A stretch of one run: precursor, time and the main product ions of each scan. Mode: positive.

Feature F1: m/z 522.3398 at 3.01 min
87.043 3
89.059 43
131.069 2
133.085 45
134.088 2
177.112 21
178.116 3
221.137 5
265.167 4
309.191 3
415.251 3
459.277 3
503.306 100
504.310 30
505.308 4
520.333 93
522.334 4

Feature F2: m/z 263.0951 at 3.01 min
103.038 8
133.019 6
139.052 5
145.014 5
146.038 5
155.046 6
159.048 5
168.053 12
181.063 13
183.080 12
190.067 11
203.077 18
207.057 6
212.083 8
225.089 20
234.095 15
240.099 7
263.096 100

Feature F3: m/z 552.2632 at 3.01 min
195.068 3
263.079 4
327.052 3
342.073 3
364.076 4
367.136 5
389.182 4
423.109 4
434.948 4
494.244 6
494.274 6
495.199 3
495.261 3
511.019 4
549.167 9
549.366 4
550.382 4
552.265 100

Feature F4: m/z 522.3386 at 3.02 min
89.059 43
131.070 3
133.085 46
134.088 7
175.097 3
177.113 24
178.118 3
221.138 10
265.163 9
283.176 3
309.190 4
353.215 3
415.260 3
503.306 97
504.310 22
505.310 5
520.331 100
522.337 10

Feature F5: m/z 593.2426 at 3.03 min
87.047 2
273.099 2
307.229 2
339.202 2
345.038 2
412.506 2
436.086 2
477.232 5
495.054 2
497.305 2
511.158 2
525.285 11
526.294 2
535.184 4
535.236 24
536.237 5
577.413 2
593.243 100

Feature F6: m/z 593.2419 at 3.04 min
117.072 3
179.062 3
209.106 2
243.058 2
327.216 2
385.136 2
418.108 2
473.199 3
477.230 8
492.142 2
526.284 3
531.270 2
535.186 2
535.236 20
536.242 5
591.198 9
591.325 3
593.243 100

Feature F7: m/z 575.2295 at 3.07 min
102.055 2
103.038 2
211.046 1
216.096 1
243.122 2
281.086 1
473.188 1
517.224 33
518.228 5
519.228 1
531.237 1
555.226 3
567.390 1
571.312 2
572.221 2
572.319 4
573.199 2
575.229 100

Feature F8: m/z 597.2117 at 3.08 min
207.024 2
287.152 1
298.098 1
375.219 1
473.196 2
495.177 1
499.201 1
511.313 1
537.263 2
538.295 4
549.743 2
553.233 1
561.557 1
594.125 1
594.183 1
594.388 2
595.038 1
597.211 100

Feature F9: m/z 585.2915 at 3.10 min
525.289 13
526.290 3
583.293 100
585.296 15

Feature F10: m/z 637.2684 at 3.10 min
118.065 2
235.158 2
235.837 3
251.197 2
297.034 2
369.925 2
477.066 2
521.255 6
537.114 2
554.187 2
554.221 2
569.303 4
579.262 17
580.268 3
591.361 2
614.203 2
632.208 2
637.267 100

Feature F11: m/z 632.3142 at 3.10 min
103.038 22
133.087 10
155.069 21
163.100 11
235.117 12
320.143 10
417.038 7
521.260 21
569.283 10
569.330 9
570.294 8
579.259 23
585.279 17
615.251 14
615.294 14
616.290 15
630.332 9
632.309 100

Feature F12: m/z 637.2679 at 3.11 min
122.064 2
125.015 2
201.127 2
266.801 2
325.118 2
382.099 2
413.011 2
521.249 5
522.263 3
569.309 3
575.273 2
577.314 2
579.263 15
580.266 7
581.270 2
635.145 2
635.213 5
637.266 100

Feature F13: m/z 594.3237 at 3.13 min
87.043 3
89.059 4
103.038 41
131.069 3
133.085 7
147.065 8
191.091 6
235.117 7
279.143 4
481.262 16
482.267 3
529.286 5
539.268 46
540.271 9
575.291 24
576.294 7
592.318 100
594.323 6

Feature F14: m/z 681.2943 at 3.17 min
133.099 2
157.070 2
261.035 2
292.864 3
331.212 2
366.300 2
385.042 2
531.282 3
560.141 2
565.281 5
566.280 3
592.080 2
613.338 4
623.288 25
624.293 6
625.853 3
678.347 2
681.293 100

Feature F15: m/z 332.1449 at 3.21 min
103.077 5
104.043 3
145.017 4
149.008 3
180.049 3
182.069 6
199.135 4
205.075 4
212.077 4
227.085 4
248.084 3
269.125 3
281.124 3
299.169 3
300.354 3
329.653 3
330.138 15
332.143 100

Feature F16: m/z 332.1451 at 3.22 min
79.051 2
104.036 2
113.026 2
131.042 2
133.086 3
147.044 3
167.063 2
179.055 2
225.092 2
248.116 2
253.071 2
277.954 2
279.121 3
291.877 3
300.130 3
308.137 3
330.143 14
332.145 100

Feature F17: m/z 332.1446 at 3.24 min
98.063 3
139.070 5
148.080 4
155.099 6
156.078 5
161.132 3
177.114 7
189.162 5
243.148 4
248.101 5
261.158 4
271.153 4
279.118 4
303.130 4
307.131 4
311.197 4
330.146 8
332.145 100

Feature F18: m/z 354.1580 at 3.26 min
89.061 1
103.038 3
103.077 1
135.056 1
147.063 1
163.032 1
168.055 1
184.082 1
188.104 1
195.091 1
204.076 1
221.142 1
332.329 1
351.145 1
351.655 1
352.151 1
352.653 2
354.158 100

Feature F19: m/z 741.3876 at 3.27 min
132.075 1
135.100 1
137.067 1
155.073 1
321.970 1
362.144 1
389.183 1
391.005 1
578.223 1
622.027 1
656.111 1
722.406 1
737.420 1
738.438 3
738.842 1
739.236 2
739.446 1
741.388 100

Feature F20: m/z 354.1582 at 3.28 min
89.056 1
103.039 4
113.054 1
131.063 1
133.085 2
161.012 1
177.113 2
187.058 1
189.037 1
195.082 1
199.128 1
217.108 1
228.095 1
235.117 1
241.124 1
301.140 1
352.151 1
354.158 100

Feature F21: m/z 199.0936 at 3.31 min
112.979 8
118.920 6
123.076 8
153.053 12
157.932 6
158.063 9
158.967 9
171.113 8
176.971 17
180.138 5
199.097 100

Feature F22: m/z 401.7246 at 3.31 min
87.042 25
89.059 100
133.082 50
144.075 20
166.091 31
177.113 56
188.101 27
208.103 29
252.127 70
296.153 40
303.139 21
305.161 22
377.004 19
382.226 43
392.196 22
393.210 76
393.721 42
394.218 32

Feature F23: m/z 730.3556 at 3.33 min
613.340 10
614.345 3
627.314 2
671.270 2
671.347 43
672.347 13
673.351 2
726.397 2
727.395 2
730.353 100

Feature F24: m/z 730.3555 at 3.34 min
613.342 14
614.342 3
671.347 43
672.350 19
673.353 5
730.355 100

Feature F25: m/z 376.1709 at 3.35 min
102.068 1
103.038 8
103.075 1
104.042 1
133.083 3
147.055 1
151.067 1
173.078 2
177.111 1
195.094 3
207.120 1
217.105 1
235.112 1
261.127 2
275.111 1
374.157 1
374.668 1
376.171 100

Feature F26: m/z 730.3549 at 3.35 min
613.340 17
614.346 5
615.341 2
671.256 2
671.347 51
672.354 15
673.350 3
726.400 2
730.354 100

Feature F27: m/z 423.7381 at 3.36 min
89.059 100
111.043 30
133.084 55
177.108 31
217.104 21
221.138 24
230.115 24
252.129 40
274.142 36
285.167 18
296.154 31
305.160 21
307.675 19
375.202 17
391.194 24
404.233 42
415.225 87
415.726 23

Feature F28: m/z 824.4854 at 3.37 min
87.042 10
89.058 35
111.045 14
125.057 11
133.065 6
133.084 46
173.082 7
177.110 15
197.077 6
213.163 8
265.160 6
285.138 9
305.158 10
603.695 6
650.252 7
748.101 8
807.464 12
824.486 100

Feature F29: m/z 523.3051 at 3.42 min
87.043 34
89.058 37
90.061 22
99.043 20
133.085 100
155.070 18
175.098 22
177.112 25
195.122 32
201.114 13
228.128 15
239.146 15
287.153 13
371.227 13
419.226 22
512.778 11
520.265 20
521.116 13

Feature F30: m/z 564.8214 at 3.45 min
89.058 78
133.085 55
177.112 22
207.055 11
221.137 11
233.069 11
243.122 12
331.174 11
349.185 19
393.204 18
437.233 13
545.315 22
545.819 14
553.840 14
554.335 13
556.310 100
556.812 72
557.308 20

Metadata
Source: Homo sapiens
Acquired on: maXis
Study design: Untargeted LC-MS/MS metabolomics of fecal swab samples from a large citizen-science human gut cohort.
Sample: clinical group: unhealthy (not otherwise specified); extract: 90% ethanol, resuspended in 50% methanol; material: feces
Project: AmericanGut3K dataset
MassIVE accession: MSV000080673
